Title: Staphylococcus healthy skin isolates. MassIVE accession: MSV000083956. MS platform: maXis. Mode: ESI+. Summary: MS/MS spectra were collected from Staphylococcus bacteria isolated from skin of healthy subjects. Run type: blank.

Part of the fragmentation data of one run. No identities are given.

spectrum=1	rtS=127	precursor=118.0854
#m/z  intensity
91.0535  125
99.0473  140
118.0875  1000

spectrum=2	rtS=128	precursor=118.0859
#m/z  intensity
117.0910  123
117.9322  109
118.0868  1000
118.1227  80

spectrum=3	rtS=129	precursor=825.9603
#m/z  intensity
232.8328  124
252.9270  152
337.8812  166
337.9056  170
581.9373  174
583.9540  134
627.9033  120
693.9340  126
693.9838  110
825.9672  1000

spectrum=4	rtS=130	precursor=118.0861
#m/z  intensity
90.9477  115
118.0865  1000

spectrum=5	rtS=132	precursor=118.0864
#m/z  intensity
88.9332  107
118.0858  1000

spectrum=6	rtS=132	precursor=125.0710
#m/z  intensity
84.9631  309
125.0738  1000

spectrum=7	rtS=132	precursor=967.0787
#m/z  intensity
178.0825  187
200.1932  199
237.1258  207
317.9506  235
565.7435  279
921.9354  215
922.0063  1000
923.0004  215
923.0243  223
933.9442  175

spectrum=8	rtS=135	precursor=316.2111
#m/z  intensity
107.0693  188
115.0872  177
191.0143  177
191.9873  140
197.0163  150
287.9464  212
292.0360  174
299.0607  150
316.2134  1000

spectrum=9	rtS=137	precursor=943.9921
#m/z  intensity
160.0592  161
219.0950  146
234.1356  96
340.9383  157
472.7831  126
488.8289  195
626.8928  88
748.9574  134
848.0280  96
943.9975  1000

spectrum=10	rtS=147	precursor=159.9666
#m/z  intensity
108.9606  345
114.0912  1000
115.9807  601
118.0641  504
120.9300  433
132.9674  433
146.8578  345
146.9620  433
147.9518  478
159.9689  548

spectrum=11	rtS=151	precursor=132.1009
#m/z  intensity
86.0969  622
132.1036  1000

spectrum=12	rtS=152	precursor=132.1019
#m/z  intensity
86.0958  364
114.0543  199
132.1035  1000
